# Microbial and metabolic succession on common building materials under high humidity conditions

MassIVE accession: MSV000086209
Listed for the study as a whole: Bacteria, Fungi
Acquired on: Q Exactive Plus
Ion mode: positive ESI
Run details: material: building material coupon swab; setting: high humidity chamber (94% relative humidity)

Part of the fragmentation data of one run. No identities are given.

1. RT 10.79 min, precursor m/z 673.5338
75.0266/100
89.0601/3
93.0370/28
117.0730/42
286.2184/13
304.2294/22
328.2652/10

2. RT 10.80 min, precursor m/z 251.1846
59.0498/67
79.8740/8
97.9605/6
98.9849/6
101.0598/11
113.9351/6
115.8706/6
149.0228/100
177.0547/8

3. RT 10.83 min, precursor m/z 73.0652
50.6378/20
73.0652/100

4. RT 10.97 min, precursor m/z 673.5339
75.0266/100
93.0369/28
117.0729/39
267.1216/11
286.2177/13
304.2290/21
323.1844/10
328.2643/9
360.2386/4
455.7473/2

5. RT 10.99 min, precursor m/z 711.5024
72.9202/2
89.0599/13
133.0851/3
368.2102/4
368.2570/100
369.2610/11
418.6985/2
455.7588/3
480.4737/2
573.5332/3

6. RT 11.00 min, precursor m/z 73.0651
53.7270/18
57.2641/19
69.6588/21
73.0653/100

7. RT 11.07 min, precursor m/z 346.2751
75.0265/100
76.0260/3
93.0368/23
117.0729/21
230.2108/4
242.2290/5
286.2186/47
287.2209/7
304.2290/47
305.2317/7

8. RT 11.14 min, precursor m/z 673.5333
75.0266/100
93.0370/35
117.0732/37
283.8811/3
286.2189/12
304.2298/15
328.2647/6
360.2380/4
384.3087/3
386.4331/3

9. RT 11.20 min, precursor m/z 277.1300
72.9206/2
105.0186/5
111.0083/2
115.0389/16
129.0180/17
133.0495/4
139.0020/4
157.0491/100

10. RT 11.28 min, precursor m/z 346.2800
75.0265/100
93.0368/31
117.0729/30
230.2107/5
242.2291/3
260.2383/3
286.2185/44
287.2210/8
304.2291/83
305.2318/12

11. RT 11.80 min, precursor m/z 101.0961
58.0658/19
59.0610/100
60.0815/14
74.0969/28

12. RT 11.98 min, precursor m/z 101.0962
59.0610/100
72.9180/23
74.0970/32

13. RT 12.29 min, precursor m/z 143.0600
50.0634/5
51.9511/5
68.0480/6
69.0452/36
75.0264/13
87.1066/7
143.0629/100

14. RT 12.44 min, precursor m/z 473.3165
55.0230/3
114.0915/23
142.1518/4
148.8145/4
291.6796/5
305.1288/30
361.1910/100
362.1944/8
455.7460/6

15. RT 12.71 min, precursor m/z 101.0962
50.6411/28
54.3413/36
57.3091/33
59.0610/100
64.6910/32
74.0970/53
79.8562/34
87.4225/34
90.0240/39

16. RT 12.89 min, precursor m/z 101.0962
59.0610/100
59.9406/32
72.9190/53
74.0968/46
79.8866/34
86.8638/35
90.0235/44

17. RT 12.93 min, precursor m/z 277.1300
115.0390/14
129.0182/17
133.0499/5
157.0492/100
193.8687/4
213.8246/4
265.8558/4

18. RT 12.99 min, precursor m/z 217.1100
90.0238/13
99.8904/11
111.0443/26
155.0701/55
161.1373/11
173.0811/100

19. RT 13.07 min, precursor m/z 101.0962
58.5377/21
59.0610/56
74.0969/100
79.8497/23
82.3798/22
95.7374/23

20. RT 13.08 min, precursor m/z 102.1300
58.0658/5
74.0968/14
83.8901/4
102.1279/100

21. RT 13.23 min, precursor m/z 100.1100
59.0610/30
64.9264/10
83.0859/100
100.1124/23

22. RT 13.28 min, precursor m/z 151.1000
73.0654/100
89.0600/75
117.0914/10
135.1015/40

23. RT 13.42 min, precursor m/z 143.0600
55.9011/3
63.0386/2
69.0452/51
75.0266/19
89.1191/3
93.0370/6
113.0146/3
143.0632/100

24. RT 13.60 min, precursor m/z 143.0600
58.8918/3
69.0453/52
75.0265/16
90.0226/4
93.0369/6
143.0631/100

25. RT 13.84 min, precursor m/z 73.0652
50.2588/17
50.6380/21
56.9344/18
71.2927/20
73.0653/100

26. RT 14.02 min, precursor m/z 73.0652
59.8076/12
67.8054/16
73.0652/100

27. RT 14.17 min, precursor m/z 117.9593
58.0657/55
59.0496/100
59.0739/44
73.9170/48
75.0265/65
76.9333/98
89.0599/55
90.0235/58
91.0544/74
100.1122/92

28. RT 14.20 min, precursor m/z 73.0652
52.4367/23
55.6984/18
57.7272/19
59.5022/20
60.0364/24
63.0007/20
63.1650/21
73.0653/100

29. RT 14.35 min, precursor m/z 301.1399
113.9640/17
141.9585/18
149.0231/15
206.8872/45
208.8827/26
218.8660/21
236.8773/100
237.9068/24
254.8876/32
301.1404/17

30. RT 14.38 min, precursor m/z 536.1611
73.0475/9
149.0450/36
167.0554/12
221.0847/8
239.0946/7
281.0515/48
299.0609/100
344.9746/15
455.7633/9
500.2738/7

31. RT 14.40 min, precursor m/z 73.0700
53.8572/79
54.3714/91
58.7285/92
66.6466/100
67.0258/96

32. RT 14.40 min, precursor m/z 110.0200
72.9376/19
77.9992/8
87.0043/100
88.0045/18
90.9479/9
96.0095/13
97.0097/8

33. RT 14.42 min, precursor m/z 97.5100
55.9463/14
56.9654/43
70.9422/16
72.9376/42
85.0093/14
86.0065/23
87.0042/100
90.9479/19

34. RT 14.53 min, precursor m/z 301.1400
206.8872/31
208.8823/39
218.8669/37
219.8981/10
224.8990/14
226.8934/20
236.8773/100
237.9087/18
254.8876/44
301.1384/19

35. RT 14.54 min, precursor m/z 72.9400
50.6384/93
58.0455/92
58.1408/92
63.9556/100
72.9374/99

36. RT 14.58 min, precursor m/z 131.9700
72.9376/100
73.0652/4
88.0045/30
89.0022/14
90.9479/18
97.0097/19
98.0074/6
113.9636/77
115.9640/32
117.9595/11

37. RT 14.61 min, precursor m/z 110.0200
69.0702/4
72.9376/25
77.9990/5
79.0183/2
87.0043/100
88.0044/11
90.9479/7
96.0095/14
97.0095/8

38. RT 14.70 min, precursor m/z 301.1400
206.8871/36
208.8830/45
218.8664/35
224.8976/9
226.8929/18
236.8773/100
237.9084/7
254.8890/39
291.6884/6
301.1424/21

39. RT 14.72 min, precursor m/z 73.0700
50.9806/37
55.0548/100
56.5758/40

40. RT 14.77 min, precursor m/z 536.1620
73.0473/12
149.0448/36
167.0552/9
223.0633/7
281.0496/43
299.0611/100
344.9760/10
470.9292/6
507.1483/7
533.1699/7

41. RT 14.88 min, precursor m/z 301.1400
206.8877/28
208.8829/38
218.8671/12
219.8978/11
224.8983/11
226.8925/10
236.8773/100
237.9087/8
254.8885/46
301.1416/24

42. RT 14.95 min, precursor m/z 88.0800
54.0421/33
56.9458/33
70.0657/100
72.0451/65
72.9218/45

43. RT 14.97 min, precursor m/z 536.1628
73.0472/11
149.0451/40
167.0553/27
281.0503/50
291.6810/8
299.0615/100
300.0605/10
344.9761/25
372.7189/9
415.0385/8
